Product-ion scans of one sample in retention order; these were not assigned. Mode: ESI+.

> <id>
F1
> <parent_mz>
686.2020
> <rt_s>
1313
431.0910	100,
429.0955	52,
430.1272	40,
357.0943	17,
355.0874	13,
669.6110	9,
343.0141	9,
341.1218	9,
356.2094	8,
668.7099	5,
342.0429	5

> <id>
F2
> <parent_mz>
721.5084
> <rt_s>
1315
283.2635	100,
284.2665	54,
694.6042	47,
465.2522	43,
464.3049	43,
184.0744	42,
123.0417	40,
181.0838	37,
574.4890	30,
169.0475	28,
255.2328	27,
661.4360	27,
479.2734	26,
195.1003	25,
95.0853	25,
269.2489	25,
137.0564	24,
197.0794	23

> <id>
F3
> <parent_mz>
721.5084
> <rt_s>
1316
703.5779	100,
661.4222	62,
704.5870	30,
591.4970	30,
694.7530	27,
663.5220	24,
685.3964	22,
633.3395	20,
702.6932	19,
283.2398	19,
465.3656	18,
662.7479	17,
677.2534	16,
575.2225	16,
647.5530	15,
686.5933	14,
535.4581	14,
521.4576	13

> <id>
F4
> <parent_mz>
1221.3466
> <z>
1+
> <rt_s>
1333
1187.3035	100,
355.0711	41,
1186.3568	25,
429.1023	23,
1185.2178	19,
430.0876	18,
1205.0748	17,
1178.2473	15,
1164.6078	13,
1044.4000	12,
1120.0560	12,
356.7504	11,
577.8890	10,
1137.2017	10,
1147.0808	10,
504.3382	10,
915.9727	9,
1191.1903	9

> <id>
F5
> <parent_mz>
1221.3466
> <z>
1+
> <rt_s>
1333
1186.3486	100,
355.1162	19,
1202.8561	17,
504.2048	14,
1161.9352	11,
1203.7986	11,
1184.9927	10,
430.1939	8,
1183.7874	7,
1177.2383	7,
429.0493	7,
706.6713	7,
356.1588	6,
1193.2074	6,
969.8024	6,
991.0284	5,
281.9643	5,
1005.4343	5

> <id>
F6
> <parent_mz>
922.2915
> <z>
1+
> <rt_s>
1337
355.0708	100,
359.0299	35,
341.0168	33,
285.0100	32,
299.0616	25,
281.0512	24,
237.0798	21,
149.0453	13,
311.2948	11,
283.2654	10,
223.0629	9,
589.5551	8,
612.4410	8,
396.9901	7,
101.0777	6,
95.1158	6,
170.2021	6,
241.0107	6

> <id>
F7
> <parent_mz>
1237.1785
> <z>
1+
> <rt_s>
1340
1189.2131	100,
1221.1680	59,
1131.2178	51,
1203.1764	46,
1101.2510	28,
1205.1589	22,
1115.1155	21,
1220.0490	11,
1130.2112	10

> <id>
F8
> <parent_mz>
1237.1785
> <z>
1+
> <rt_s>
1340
1188.2322	100,
1220.1930	65,
1130.3929	52,
1202.3423	44,
1100.1321	24,
1114.2942	22,
1187.5402	18,
1204.3842	17,
1129.6659	17,
1201.6616	14,
1203.5706	13,
1219.1147	10,
1099.1008	9,
1026.2408	5,
1113.4235	5,
1221.5808	5

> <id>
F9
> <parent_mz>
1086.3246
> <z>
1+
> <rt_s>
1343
1037.3903	100,
355.1771	61,
503.2386	48,
429.1224	46,
1036.2345	24,
1051.4288	21,
577.2930	12,
1070.1393	12,
445.2460	11,
1068.2227	10,
1050.6183	8,
371.2408	7,
341.0917	7,
1021.0981	6,
266.9759	5,
1028.5299	5,
799.4363	5,
281.1304	4

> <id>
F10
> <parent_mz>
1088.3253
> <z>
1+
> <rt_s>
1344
1038.8643	100,
1039.4921	100,
355.1099	52,
1053.3812	42,
429.0994	37,
505.1671	36,
431.1214	28,
357.0991	25,
356.0916	21,
504.2053	20,
1037.7100	19,
503.1571	17,
430.1461	15,
578.2057	13,
1023.1543	13,
371.1940	13,
1072.3440	12,
577.1960	11

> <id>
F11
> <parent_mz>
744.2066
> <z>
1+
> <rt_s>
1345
281.0517	100,
299.0624	86,
341.0186	75,
149.0452	70,
359.0292	69,
415.0376	58,
355.0708	51,
221.0850	48,
225.0435	33,
344.9773	23,
285.0103	18,
239.0954	16,
147.0660	15,
429.0893	13,
326.9660	11,
167.0556	10,
475.0034	7,
207.0329	6

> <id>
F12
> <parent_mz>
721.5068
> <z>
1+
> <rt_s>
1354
703.5336	100,
694.6051	83,
661.3026	65,
465.3342	47,
702.7535	39,
704.5360	37,
591.3334	34,
663.5471	27,
283.2190	26,
677.5300	25,
633.4763	25,
507.3979	21,
483.3326	20,
551.4146	19,
662.7800	17,
477.3406	14,
685.4248	13,
405.2495	13

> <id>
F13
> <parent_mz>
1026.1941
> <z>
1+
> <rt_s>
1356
728.9243	100,
149.0451	66,
594.9376	46,
221.0849	42,
534.9712	32,
460.9519	29,
742.9763	27,
654.9037	26,
668.9582	19,
400.9865	19,
608.9902	16,
239.0946	16,
225.0433	15,
281.0512	14,
299.0619	13,
147.0659	12,
475.0061	11,
167.0557	10

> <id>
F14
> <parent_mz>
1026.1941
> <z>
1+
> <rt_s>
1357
993.2776	100,
1009.2529	28,
905.1547	18,
992.6357	18,
1008.3502	5

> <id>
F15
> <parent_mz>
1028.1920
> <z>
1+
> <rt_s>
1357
995.1677	100,
1011.1896	28,
907.1800	13

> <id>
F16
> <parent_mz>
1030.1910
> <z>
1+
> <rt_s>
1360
997.2120	100,
1013.2864	26,
909.2084	13,
1012.6647	6

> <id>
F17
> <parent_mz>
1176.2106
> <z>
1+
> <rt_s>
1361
1142.2831	100,
1128.1898	79,
1160.2390	56,
1040.2010	41,
1144.3040	16,
1054.3882	9,
1039.0858	8,
1159.0735	8,
966.2449	7,
952.1056	6,
1119.3743	5,
1140.9183	5,
1070.2832	4

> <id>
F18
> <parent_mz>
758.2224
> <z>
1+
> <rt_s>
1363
281.0517	100,
299.0624	87,
341.0187	71,
415.0377	66,
149.0452	66,
359.0293	65,
355.0710	51,
221.0850	51,
225.0435	32,
429.0896	21,
344.9773	19,
239.0955	19,
285.0102	13,
147.0660	13,
326.9665	11,
167.0558	11,
207.0328	8,
475.0046	7

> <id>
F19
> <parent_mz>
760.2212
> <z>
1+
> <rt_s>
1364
281.0515	100,
149.0451	93,
299.0623	83,
341.0184	60,
221.0848	57,
359.0289	52,
417.0355	50,
283.0489	43,
301.0592	41,
343.0167	40,
361.0275	39,
415.0375	38,
355.0708	37,
225.0434	37,
282.0520	34,
300.0627	31,
342.0189	30,
357.0685	30

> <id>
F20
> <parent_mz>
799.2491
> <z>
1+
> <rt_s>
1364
781.8071	100,
780.8820	52,
739.5758	38,
669.7518	29,
763.5890	28,
738.8433	22,
755.1820	18,
525.4498	17,
741.4769	15,
553.5718	14,
611.6298	14,
547.4656	13,
569.3350	13,
736.5838	13,
711.7844	13,
439.4600	12,
453.3618	12,
427.2997	11

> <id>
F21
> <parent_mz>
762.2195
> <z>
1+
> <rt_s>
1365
149.0453	100,
283.0489	79,
281.0516	69,
301.0596	69,
361.0270	64,
343.0160	62,
299.0623	56,
417.0361	52,
221.0848	45,
282.0520	44,
357.0685	41,
300.0627	36,
151.0418	36,
225.0439	32,
360.0298	30,
359.0311	29,
223.0809	28,
341.0183	28

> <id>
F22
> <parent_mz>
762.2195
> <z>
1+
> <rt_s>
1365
505.1865	100,
507.1483	96,
283.0904	81,
506.1525	73,
281.0778	61,
431.1268	58,
282.0761	47,
432.1132	33,
433.1124	33,
504.1962	30,
284.0456	26,
430.1167	23,
301.0778	21,
285.0588	18,
357.1092	17,
299.0477	16,
745.3585	14,
503.1760	14

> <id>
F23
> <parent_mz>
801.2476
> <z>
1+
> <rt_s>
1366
783.7042	100,
765.6161	41,
782.7226	34,
743.4319	31,
757.5209	25,
571.3234	22,
792.2727	21,
493.3263	20,
695.3662	20,
774.7098	19,
766.8906	19,
425.3369	18,
740.6998	18,
686.7526	17,
671.4481	16,
409.2485	15,
741.7686	14,
469.0399	14

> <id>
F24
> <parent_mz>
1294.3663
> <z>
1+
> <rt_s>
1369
1260.1381	100,
355.1754	52,
429.2069	52,
1259.2964	46,
504.1312	31,
503.1461	26,
430.1321	22,
1244.2705	20,
281.0640	20,
1237.3245	19,
938.6199	14,
1235.2047	13,
282.0071	11,
947.5508	10,
950.7715	10,
1205.4075	10,
1223.2363	10,
761.1331	9

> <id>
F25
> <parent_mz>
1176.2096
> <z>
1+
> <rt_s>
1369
1143.1552	100,
1129.1606	54,
1041.1587	29,
1161.3190	18,
1160.4552	13,
1145.1248	10,
1071.3748	10,
1055.2684	9,
967.2477	9,
1040.1591	7,
953.1851	6,
1143.9485	5,
941.6956	4

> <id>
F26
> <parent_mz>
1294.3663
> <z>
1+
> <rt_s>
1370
1259.5210	100,
1258.6249	79,
429.1615	58,
355.1365	42,
503.2444	36,
341.0897	28,
1209.7079	20,
1242.7393	18,
577.1561	15,
1276.1044	15,
1248.2069	14,
444.9916	13,
325.0425	12,
872.9503	12,
1276.9043	12,
750.7169	10,
1107.2229	10,
690.3748	10

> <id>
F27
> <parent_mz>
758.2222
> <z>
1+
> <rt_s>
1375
281.0516	100,
299.0624	81,
341.0186	67,
149.0452	66,
415.0376	60,
359.0293	58,
221.0849	49,
355.0708	47,
225.0435	32,
344.9774	18,
429.0894	17,
239.0954	16,
285.0099	14,
147.0659	14,
326.9659	9,
167.0558	9,
207.0328	7,
475.0047	7

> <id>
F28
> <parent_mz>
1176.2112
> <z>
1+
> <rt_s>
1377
1160.3512	100,
1128.2721	38,
1142.3639	34,
1159.1111	26,
1141.3131	26,
1159.7185	25,
1040.2626	25,
1117.1577	21,
1144.4808	18,
966.0892	17,
1070.2993	15,
1132.1343	14,
1117.9406	12,
907.7262	12,
1092.2449	11,
1088.9457	11,
763.1584	11,
1127.5377	10

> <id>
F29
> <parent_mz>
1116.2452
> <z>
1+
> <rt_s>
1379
994.1583	100,
1100.2378	91,
1068.2275	70,
1010.2015	59,
1082.2480	33,
1009.3018	33,
1098.7286	21,
1099.4706	20,
980.2122	17,
1084.2214	15,
906.3505	14,
1081.4048	11,
1074.9657	10,
992.6143	9,
905.4718	8,
355.2146	8,
1073.1377	7,
818.2271	6

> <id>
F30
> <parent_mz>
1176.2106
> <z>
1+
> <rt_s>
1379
1159.1969	100,
1157.9965	58,
1141.3353	45,
1115.9849	34,
1127.2452	29,
1091.3425	26,
1088.4429	23,
1039.1638	21,
1143.2360	19,
1117.9977	18,
1087.5421	16,
1040.1044	16,
1037.9601	16,
1050.5040	15,
705.6695	15,
648.3574	13,
972.0107	13,
1116.9792	13

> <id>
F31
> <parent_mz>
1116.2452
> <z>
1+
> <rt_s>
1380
993.3043	100,
1009.1854	93,
1099.3314	92,
1067.3296	58,
1098.0995	51,
1081.0815	36,
979.2319	22,
1083.2196	20,
1056.0123	14,
1082.2068	14,
1079.9528	13,
1028.4194	11,
905.1312	11,
355.1251	9,
1056.9908	9,
771.2557	9,
1031.2673	8,
1072.2312	8

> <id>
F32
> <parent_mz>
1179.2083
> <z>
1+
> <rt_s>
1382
1161.0400	100,
1017.1395	60,
1041.9979	55,
1142.9498	45,
1097.1858	41,
1162.0343	39,
1091.7285	36,
1119.1154	35,
963.9601	34,
1121.7164	33,
1094.5249	32,
687.1265	32,
668.4404	31,
1117.2053	29,
551.6116	23,
807.8569	22,
1143.7637	22,
1085.2296	21

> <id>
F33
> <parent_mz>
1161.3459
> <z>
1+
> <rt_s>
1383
1112.6470	100,
1132.9242	55,
1144.0068	52,
845.8828	50,
1113.3876	49,
1102.9092	47,
1130.0907	43,
1030.5607	41,
1146.0088	40,
973.2108	38,
1120.2266	38,
917.8369	37,
653.4272	35,
765.8663	33,
1144.9517	31,
792.0097	31,
1134.1843	30,
638.2750	29

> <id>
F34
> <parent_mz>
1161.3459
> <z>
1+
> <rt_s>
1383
1125.8130	100,
1142.9823	96,
1123.8447	77,
1100.9695	60,
1055.9636	60,
1143.9172	60,
801.6254	51,
1152.1051	48,
1071.8414	47,
1076.3003	47,
689.6260	45,
940.8344	45,
1098.5907	44,
891.1961	41,
727.5500	40,
1112.1907	40,
620.4655	39,
1118.0626	38

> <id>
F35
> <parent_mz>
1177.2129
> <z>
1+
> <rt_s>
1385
1118.1088	100,
1160.1497	81,
1121.2131	35,
1129.3081	35,
1100.6670	33,
1140.8059	31,
1093.5768	28,
1142.9491	23,
1074.5763	20,
1120.3003	20,
1132.3778	19,
1092.8088	19,
978.1630	18,
544.5242	17,
982.4030	16,
833.8659	16,
1135.5715	16,
918.2254	14

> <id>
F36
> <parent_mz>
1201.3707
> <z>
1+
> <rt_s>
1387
1142.1281	100,
1183.9534	56,
1184.8942	52,
1193.7527	30,
1114.1317	29,
1166.7760	26,
1116.7898	23,
1117.6422	23,
1146.6578	18,
948.1914	17,
1113.0203	15,
1098.8575	14,
429.3606	14,
1158.8118	14,
812.1086	13,
1142.9135	12,
1002.7326	12,
917.7615	12

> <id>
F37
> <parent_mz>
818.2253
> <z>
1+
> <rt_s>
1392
355.0707	100,
281.0515	41,
221.0849	39,
299.0623	35,
149.0452	28,
341.0187	23,
285.0100	23,
359.0290	21,
415.0373	21,
225.0433	16,
239.0954	14,
400.9855	10,
344.9773	9,
266.9994	8,
429.0892	6,
147.0660	5,
326.9671	5

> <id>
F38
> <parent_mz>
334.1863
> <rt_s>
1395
317.1892	100,
316.2694	81,
215.0884	64,
101.1254	27,
171.1020	24,
169.1758	21,
274.2380	21,
115.1368	17,
157.1593	17,
149.0949	15,
109.0636	15,
113.1108	14,
299.1956	13,
306.3664	11,
167.1977	11,
99.1317	11,
292.1387	10,
288.0833	9

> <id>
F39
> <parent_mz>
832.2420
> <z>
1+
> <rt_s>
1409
355.0709	100,
221.0850	45,
281.0517	42,
299.0624	38,
149.0453	32,
415.0377	24,
285.0102	23,
341.0187	22,
359.0292	21,
225.0435	18,
239.0955	16,
400.9857	12,
344.9774	9,
356.0716	8,
266.9997	7,
429.0896	6,
147.0661	6,
167.0557	5

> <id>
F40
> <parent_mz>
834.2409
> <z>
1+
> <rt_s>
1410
355.0709	100,
357.0685	68,
221.0849	65,
149.0452	53,
356.0715	51,
281.0517	51,
299.0624	44,
285.0101	28,
225.0435	27,
239.0954	24,
341.0186	23,
359.0291	22,
417.0358	21,
283.0490	20,
415.0374	19,
282.0520	18,
301.0598	18,
222.0852	15

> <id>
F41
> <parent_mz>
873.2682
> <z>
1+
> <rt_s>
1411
855.7722	100,
855.0284	58,
856.7736	47,
813.6348	45,
812.7850	34,
837.3226	29,
815.7202	14,
743.6459	14,
829.6892	14,
575.6277	13,
599.5262	12,
788.4156	12,
814.8326	12,
799.6725	12,
838.5896	12,
541.3478	11,
617.0496	11,
757.5028	10

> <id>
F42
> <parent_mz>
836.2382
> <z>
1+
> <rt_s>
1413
357.0822	100,
355.0754	51,
356.0836	48,
358.0923	42,
359.0771	28,
819.3124	18,
283.0421	16,
505.2510	15,
281.0387	15,
431.0978	14,
507.1591	13,
282.0351	12,
506.1537	9,
432.1801	8,
430.0967	7,
269.0785	7,
581.1549	6,
267.0203	6

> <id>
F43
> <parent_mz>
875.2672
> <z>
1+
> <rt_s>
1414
839.6624	100,
857.3458	95,
575.6956	44,
687.5377	38,
840.8929	37,
761.5193	35,
501.1577	35,
645.4835	28,
858.8309	28,
866.2184	28,
757.6446	27,
495.2725	27,
815.7196	26,
732.9205	26,
806.5909	24,
843.7530	24,
660.7216	24,
814.7354	24

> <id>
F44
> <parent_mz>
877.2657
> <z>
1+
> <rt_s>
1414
859.8701	100,
577.6879	60,
603.5231	53,
817.8237	45,
859.2200	39,
789.3804	31,
850.9098	31,
860.8310	28,
579.7031	22,
849.9026	21,
833.3773	20,
841.4557	19,
815.7692	17,
817.0726	17,
805.8339	15,
747.5974	14,
578.6735	14,
617.8335	12

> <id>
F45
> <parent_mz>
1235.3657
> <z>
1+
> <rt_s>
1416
1187.4873	100,
1218.1387	68,
1151.8317	44,
430.1541	23,
597.7754	23,
827.5975	19,
1175.4065	19,
1201.7190	19,
1132.7734	18,
1176.3849	16,
339.1911	16,
1186.8776	16,
407.3444	16,
1134.2327	16,
608.5702	16,
719.4542	15,
997.5193	15,
1191.5258	15

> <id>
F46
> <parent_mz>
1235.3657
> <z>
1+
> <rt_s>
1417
1186.3057	100,
1217.8668	87,
1174.9392	70,
1172.3495	56,
430.1375	49,
1200.3517	40,
1148.0471	34,
739.9193	33,
1150.0920	33,
281.0528	30,
1216.5648	29,
1191.1317	26,
1150.8103	26,
523.3911	26,
1185.0344	25,
1103.6300	25,
810.9225	25,
1147.1049	25

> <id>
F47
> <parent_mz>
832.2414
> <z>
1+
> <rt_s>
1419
355.0706	100,
221.0848	42,
281.0515	41,
299.0622	35,
149.0451	30,
341.0182	22,
415.0374	22,
359.0292	20,
285.0099	20,
225.0434	18,
239.0952	15,
400.9854	12,
266.9994	8,
344.9770	8,
147.0657	6,
429.0885	6,
326.9658	5,
167.0556	4

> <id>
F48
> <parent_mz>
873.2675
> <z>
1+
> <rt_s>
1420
855.6761	100,
854.8823	61,
856.7040	34,
813.6082	26,
837.4206	21,
812.7638	18,
743.5530	13,
826.6072	13,
575.5360	12,
773.1411	10,
599.6218	10,
829.8025	10,
309.3063	10,
815.5256	10,
828.7290	9,
799.3803	8,
469.3525	8,
399.3096	8

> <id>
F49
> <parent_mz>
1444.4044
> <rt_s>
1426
1409.4097	100,
429.2714	31,
1408.1956	24,
355.1023	23,
503.0525	22,
1407.3199	20,
430.1547	14,
1067.7474	14,
1329.1741	14,
431.0873	13,
519.1841	13,
577.2313	13,
1371.1996	11,
341.0666	11,
356.2543	10,
505.0847	10,
428.1833	9,
610.7054	8

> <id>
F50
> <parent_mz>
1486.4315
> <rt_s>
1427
1039.6351	100,
1440.2930	86,
1457.5720	82,
1432.1326	73,
1286.9663	66,
1426.5509	61,
1468.3900	54,
831.4636	50,
1342.2269	40,
1210.4739	36,
1400.8307	34,
775.5359	32,
405.9390	31,
1396.1556	31,
1228.7283	29,
890.3815	24,
1406.9447	13,
922.0369	12

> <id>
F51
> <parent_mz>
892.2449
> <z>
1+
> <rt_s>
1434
355.0707	100,
341.0185	77,
359.0291	73,
221.0849	60,
299.0623	45,
149.0452	45,
281.0517	45,
225.0435	37,
285.0102	30,
429.0895	28,
239.0954	22,
415.0376	18,
400.9859	18,
266.9996	12,
344.9777	9,
147.0658	9,
207.0329	8,
167.0555	8

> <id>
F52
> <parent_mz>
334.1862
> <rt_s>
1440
316.2448	100,
317.2724	95,
215.1783	61,
299.1247	25,
169.1002	21,
101.0849	20,
288.1514	18,
276.1791	16,
113.0287	14,
290.1414	12,
289.1409	12,
109.0614	11,
123.0939	11,
115.0900	10,
157.0031	10,
127.0453	9,
111.1197	8,
149.1157	8

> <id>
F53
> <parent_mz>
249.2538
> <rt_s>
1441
132.1215	100,
118.0923	28,
231.1509	18

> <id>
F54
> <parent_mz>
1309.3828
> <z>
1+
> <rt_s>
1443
1261.3960	100,
1274.3137	90,
1225.5684	88,
1222.3204	83,
1292.1918	83,
429.2018	63,
1210.1779	59,
1223.1742	45,
1277.3245	43,
1237.0498	42,
1250.2263	41,
1002.4116	39,
1190.0856	38,
1244.8809	38,
503.2277	36,
431.1891	34,
1226.2175	34,
1293.1755	34

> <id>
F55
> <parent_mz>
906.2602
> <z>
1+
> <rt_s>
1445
355.0710	100,
341.0187	71,
359.0293	69,
221.0850	68,
149.0453	48,
281.0517	44,
225.0436	41,
299.0625	40,
429.0895	32,
285.0103	29,
239.0955	26,
415.0377	20,
400.9857	18,
356.0717	16,
360.0297	11,
342.0191	11,
266.9998	10,
147.0660	10

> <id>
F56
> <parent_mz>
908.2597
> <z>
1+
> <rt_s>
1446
355.0712	100,
221.0851	93,
149.0453	74,
341.0189	74,
359.0294	72,
357.0690	56,
281.0518	55,
225.0437	55,
299.0626	50,
356.0718	48,
343.0168	39,
285.0103	38,
361.0274	36,
342.0192	35,
239.0956	35,
360.0297	32,
429.0899	27,
431.0882	24

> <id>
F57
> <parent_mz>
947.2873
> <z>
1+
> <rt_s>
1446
646.5485	100,
668.9158	42,
645.5331	38,
93.9918	38,
299.7367	34,
645.9893	34,
246.8482	33,
254.7333	32,
374.2420	32,
223.0383	32,
438.7188	31,
743.3318	30

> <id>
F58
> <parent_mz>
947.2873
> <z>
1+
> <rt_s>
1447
929.7510	100,
928.8373	61,
886.8569	47,
887.7173	41,
911.1649	25,
911.8837	22,
646.5638	22,
888.7386	21,
930.7628	20,
862.4706	19,
885.8672	16,
662.6353	16,
903.2438	14,
889.5732	13,
661.6517	13,
675.7845	13,
858.8460	12,
692.0688	12

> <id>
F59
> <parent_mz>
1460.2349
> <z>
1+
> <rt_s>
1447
1412.3959	100,
1011.1879	62,
1235.8417	56,
1271.4966	42,
1324.5338	39,
1381.4629	38,
1443.2380	36,
1215.6162	35,
1040.5127	35,
1442.6034	31,
1323.6927	30,
1162.1138	29,
1426.1809	29,
1338.4070	29,
1072.6130	28,
1249.2280	27,
1411.6576	25,
1264.3835	25

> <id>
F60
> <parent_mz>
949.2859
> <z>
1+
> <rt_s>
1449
931.8771	100,
930.8873	40,
913.8929	25,
769.5120	24,
932.7783	23,
593.4682	23,
573.6981	20,
889.2634	18,
935.8807	17,
794.1770	16,
422.8627	16,
910.7116	15,
802.0660	15,
875.6583	14,
725.5423	13,
591.5547	13,
915.8878	13,
911.8932	13

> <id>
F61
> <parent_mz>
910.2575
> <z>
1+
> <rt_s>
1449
357.0688	100,
149.0451	89,
221.0847	84,
361.0268	82,
356.0710	72,
343.0164	66,
355.0704	66,
341.0184	60,
225.0438	58,
281.0513	49,
359.0309	49,
342.0185	47,
299.0621	44,
360.0292	43,
223.0807	42,
283.0486	42,
222.0853	39,
239.0954	38

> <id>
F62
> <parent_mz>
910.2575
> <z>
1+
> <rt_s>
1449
431.1539	100,
430.1631	60,
357.1295	59,
432.1095	53,
433.1400	46,
429.1558	46,
355.1216	34,
356.1190	29,
358.1017	19,
343.0647	19,
893.4014	19,
342.1089	14,
359.0958	14,
341.1167	10,
892.6617	9,
281.1749	8,
283.1914	8,
506.2267	7

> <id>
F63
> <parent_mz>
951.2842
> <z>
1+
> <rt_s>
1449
933.7999	100,
932.8768	61,
551.5175	33,
891.8959	24,
485.3896	24,
862.8008	23,
934.9153	22,
916.0396	22,
692.0262	21,
863.6995	18,
915.2616	18,
828.7100	17,
574.5959	15,
912.0809	14,
851.7761	14,
831.6757	14,
913.4592	14,
709.8108	13

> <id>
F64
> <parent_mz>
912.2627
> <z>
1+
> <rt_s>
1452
911.6652	100,
912.2171	87,
911.2173	82,
912.6644	55

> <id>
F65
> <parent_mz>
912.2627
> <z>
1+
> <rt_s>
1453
431.1025	100,
433.0679	91,
432.0647	86,
357.0400	62,
430.1140	36,
359.0617	35,
358.0595	35,
894.0059	27,
434.0829	26,
356.0311	25,
429.0862	22,
895.4772	22,
355.0552	20,
435.0946	19,
343.0966	19,
894.8238	15,
360.0662	14,
344.0197	13

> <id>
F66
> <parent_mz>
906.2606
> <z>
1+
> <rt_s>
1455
355.0709	100,
359.0293	71,
341.0186	70,
221.0849	66,
281.0517	49,
149.0452	42,
225.0435	40,
299.0625	39,
429.0897	30,
285.0102	30,
239.0955	24,
415.0374	20,
400.9860	16,
266.9997	11,
147.0660	10,
207.0329	8,
167.0560	8,
344.9774	7

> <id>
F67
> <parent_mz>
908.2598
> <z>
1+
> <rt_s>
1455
355.0707	100,
221.0847	90,
341.0181	76,
359.0292	73,
149.0453	67,
281.0514	58,
357.0681	56,
225.0432	48,
356.0714	43,
299.0625	42,
361.0281	39,
285.0100	37,
360.0307	32,
343.0160	32,
342.0195	28,
239.0954	26,
429.0901	22,
431.0866	20

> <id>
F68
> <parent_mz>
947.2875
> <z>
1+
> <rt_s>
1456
929.8040	100,
928.8622	70,
886.7885	49,
887.7216	43,
910.9538	36,
911.8988	29,
861.7421	25,
662.6285	23,
889.7207	21,
901.4836	20,
675.6664	18,
817.6938	17,
629.3898	16,
862.4462	15,
930.7521	15,
883.8264	14,
886.1063	14,
605.4091	13

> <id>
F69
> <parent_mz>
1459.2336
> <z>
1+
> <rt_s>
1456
1337.3268	100,
1323.2705	88,
1442.1210	51,
1249.1439	47,
1412.6160	41,
1430.9817	34,
1336.4755	32,
1411.2919	31,
1425.4777	31,
1340.3013	28,
1246.6294	26,
1321.0084	24,
1409.9443	24,
1353.1030	19,
1146.2411	18,
1427.3645	16,
1172.3698	15,
749.6107	15

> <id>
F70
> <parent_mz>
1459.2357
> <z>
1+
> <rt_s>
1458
1336.2079	100,
1410.2601	69,
1322.2141	54,
1352.0024	43,
1248.1172	29,
1335.5116	28,
1424.1547	25,
1426.2543	24,
1409.5916	24,
1321.5256	23,
1234.1780	15,
1442.2786	13,
1262.2211	12,
1441.5925	8,
1425.4786	8,
1247.1165	7,
1160.0425	6,
1334.7042	5

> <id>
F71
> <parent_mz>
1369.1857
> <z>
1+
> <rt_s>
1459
1337.2260	100,
1336.5892	27,
1353.2091	16,
1249.0117	15,
1352.2281	5

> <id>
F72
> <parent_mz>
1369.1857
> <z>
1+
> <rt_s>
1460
1336.1389	100,
1352.2041	16,
1248.1997	11

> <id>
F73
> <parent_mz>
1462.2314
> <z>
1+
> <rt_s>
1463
1427.2163	100,
1339.0580	98,
1413.2238	86,
1325.1393	77,
1444.2319	36,
1250.3491	31,
1236.6832	31,
1251.3456	30,
1328.2415	25,
1149.3656	23,
1402.4270	21,
1429.2111	21,
1161.1469	21,
1428.4822	21,
1237.3101	19,
1324.2576	17,
1058.2174	15,
852.6755	14

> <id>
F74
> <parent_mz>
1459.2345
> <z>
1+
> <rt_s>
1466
1426.0184	100,
1324.2161	81,
1412.2052	71,
1443.2698	70,
1338.1108	50,
1250.1671	50,
1236.2242	45,
1354.0210	43,
1337.0104	31,
1410.6913	25,
1432.1333	22,
1329.2098	21,
847.0104	20,
1162.2235	18,
1401.3098	18,
1309.0431	15,
1373.1198	14,
1376.4904	13

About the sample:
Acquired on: LTQ Velos ETD
Study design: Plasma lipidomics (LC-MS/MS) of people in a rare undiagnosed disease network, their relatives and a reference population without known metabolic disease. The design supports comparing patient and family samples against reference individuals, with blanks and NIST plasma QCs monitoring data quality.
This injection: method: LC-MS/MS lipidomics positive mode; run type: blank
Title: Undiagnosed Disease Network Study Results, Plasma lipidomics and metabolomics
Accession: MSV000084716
